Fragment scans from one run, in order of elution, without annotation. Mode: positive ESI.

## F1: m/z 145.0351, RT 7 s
1) 84.960	157
2) 97.007	80
3) 121.966	104
4) 122.019	999

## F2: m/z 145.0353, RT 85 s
1) 84.960	103
2) 97.008	66
3) 104.009	42
4) 121.966	70
5) 122.019	999

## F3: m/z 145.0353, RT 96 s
1) 84.960	101
2) 97.008	97
3) 121.966	102
4) 122.019	999
5) 123.023	24

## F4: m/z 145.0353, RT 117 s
1) 84.960	103
2) 97.008	86
3) 121.966	146
4) 122.019	999

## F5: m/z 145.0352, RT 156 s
1) 62.930	28
2) 84.960	75
3) 97.007	83
4) 103.956	32
5) 104.009	44
6) 121.966	191
7) 122.019	999
8) 128.050	38

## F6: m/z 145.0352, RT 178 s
1) 62.929	45
2) 84.960	79
3) 97.008	80
4) 103.956	36
5) 104.008	29
6) 105.070	31
7) 117.070	27
8) 121.966	209
9) 122.019	999
10) 130.077	31

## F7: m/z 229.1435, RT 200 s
1) 67.054	48
2) 70.065	999

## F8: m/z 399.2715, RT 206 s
1) 55.036	51
2) 96.059	54
3) 216.839	64
4) 399.271	999

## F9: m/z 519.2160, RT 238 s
1) 62.982	76
2) 87.977	622
3) 127.970	24
4) 152.965	189
5) 271.103	744
6) 272.106	61
7) 293.084	999
8) 293.117	32
9) 294.086	37
10) 311.095	974
11) 312.099	53

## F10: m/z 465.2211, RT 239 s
1) 60.926	45
2) 64.978	57
3) 80.948	390
4) 84.960	120
5) 91.013	57
6) 93.033	56
7) 406.052	58
8) 425.226	88
9) 437.222	73
10) 465.221	999

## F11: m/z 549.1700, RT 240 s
1) 80.948	999
2) 82.945	104
3) 86.096	62
4) 86.891	76
5) 88.869	59
6) 199.862	60
7) 202.133	56
8) 377.799	59
9) 409.014	95
10) 427.025	110

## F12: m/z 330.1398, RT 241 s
1) 80.948	999
2) 82.945	966
3) 97.028	21
4) 194.040	65
5) 217.057	206
6) 219.034	105
7) 235.052	23
8) 237.046	605
9) 255.201	24
10) 260.062	680
11) 261.065	25
12) 330.140	376

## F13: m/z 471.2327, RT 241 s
1) 64.978	62
2) 90.977	999
3) 93.081	61
4) 345.145	86
5) 354.439	63
6) 403.246	291
7) 404.251	66
8) 425.227	919
9) 426.234	103

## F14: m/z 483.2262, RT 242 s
1) 64.978	72
2) 80.948	999
3) 252.255	76
4) 425.226	111
5) 437.227	78
6) 465.213	83
7) 483.228	131

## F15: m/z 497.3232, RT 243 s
1) 67.096	56
2) 71.908	63
3) 90.977	84
4) 98.060	115
5) 271.102	119
6) 375.090	145
7) 497.322	999

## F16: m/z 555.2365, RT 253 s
1) 62.982	299
2) 87.977	105
3) 102.974	85
4) 105.003	999
5) 127.969	260
6) 144.996	27
7) 187.018	282
8) 243.094	31
9) 246.106	27
10) 285.116	69
11) 286.099	399
12) 287.103	27
13) 289.113	158
14) 311.095	908
15) 312.097	55
16) 329.105	136

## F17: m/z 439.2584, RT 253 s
1) 196.101	21
2) 214.111	153
3) 232.122	994
4) 233.126	46
5) 250.132	340
6) 257.117	65
7) 275.127	351
8) 276.131	22
9) 293.138	66
10) 353.247	137
11) 371.258	999
12) 372.263	145
13) 389.269	218
14) 414.262	27

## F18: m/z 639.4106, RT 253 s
1) 64.936	22
2) 67.946	28
3) 118.148	31
4) 158.145	28
5) 214.112	54
6) 232.122	481
7) 250.133	154
8) 257.118	60
9) 275.128	291
10) 353.247	181
11) 371.258	999
12) 371.301	48
13) 372.263	152
14) 374.362	29
15) 389.270	189
16) 396.255	42
17) 414.266	65
18) 439.260	195

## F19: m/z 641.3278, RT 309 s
1) 202.084	21
2) 212.066	409
3) 224.066	999
4) 225.070	88
5) 315.168	162
6) 337.150	598
7) 338.152	46
8) 349.148	114

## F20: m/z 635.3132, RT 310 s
1) 58.945	48
2) 72.028	45
3) 83.999	47
4) 155.080	49
5) 188.233	62
6) 224.060	195
7) 331.134	109
8) 341.171	50
9) 349.143	999
10) 350.147	208
11) 350.981	54
12) 356.963	63
13) 367.153	120
14) 385.149	71
15) 415.802	55
16) 510.227	77
17) 617.061	57

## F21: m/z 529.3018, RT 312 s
1) 84.099	56
2) 180.102	617
3) 303.169	134
4) 334.139	81
5) 357.816	76
6) 404.219	999

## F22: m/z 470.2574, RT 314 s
1) 80.948	122
2) 180.924	49
3) 419.146	73
4) 429.233	344
5) 447.242	999
6) 448.244	236

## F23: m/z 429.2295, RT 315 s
1) 75.027	185
2) 94.929	170
3) 166.159	175
4) 168.113	206
5) 429.232	999

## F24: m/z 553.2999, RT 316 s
1) 68.946	44
2) 89.070	45
3) 148.073	200
4) 167.933	55
5) 202.083	999
6) 203.086	66
7) 227.990	55
8) 235.119	47
9) 277.049	49
10) 327.168	294
11) 349.051	61
12) 351.239	50

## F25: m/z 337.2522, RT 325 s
1) 81.070	76
2) 95.085	94
3) 105.070	50
4) 107.085	92
5) 119.086	50
6) 143.085	94
7) 145.101	133
8) 159.117	81
9) 171.117	51
10) 195.117	49
11) 197.133	31
12) 199.148	88
13) 209.132	228
14) 211.149	71
15) 213.164	75
16) 223.149	73
17) 225.165	74
18) 227.143	172
19) 229.160	59
20) 237.164	111
21) 255.174	212
22) 263.180	56
23) 281.191	62
24) 293.227	81
25) 309.256	112
26) 319.242	381
27) 320.247	45
28) 337.255	999

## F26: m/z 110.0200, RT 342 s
1) 67.055	52
2) 72.937	61
3) 77.999	98
4) 87.004	999
5) 90.948	33
6) 96.009	98

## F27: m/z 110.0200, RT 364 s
1) 67.055	44
2) 72.937	51
3) 77.999	94
4) 87.004	999
5) 90.948	34
6) 96.009	86

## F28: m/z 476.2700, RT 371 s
1) 57.071	40
2) 63.050	22
3) 66.997	21
4) 85.101	23
5) 120.966	183
6) 145.999	30
7) 176.993	103
8) 195.003	114
9) 251.031	38
10) 313.273	395
11) 314.279	51
12) 318.742	26
13) 381.449	33
14) 415.221	230
15) 433.233	999
16) 434.238	91

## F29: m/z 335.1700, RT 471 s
1) 65.918	23
2) 72.937	48
3) 90.947	42
4) 129.970	27
5) 237.056	42
6) 269.745	27
7) 273.270	32
8) 279.079	32
9) 331.135	118
10) 333.151	271
11) 335.167	999

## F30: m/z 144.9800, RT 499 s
1) 62.929	213
2) 103.955	140
3) 121.966	999
4) 144.982	37

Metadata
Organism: Rattus
Mass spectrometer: Q Exactive
Preparation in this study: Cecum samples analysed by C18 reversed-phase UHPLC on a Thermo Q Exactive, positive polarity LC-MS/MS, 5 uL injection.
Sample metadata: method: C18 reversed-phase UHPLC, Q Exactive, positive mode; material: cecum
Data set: SEED - Rat Cecum
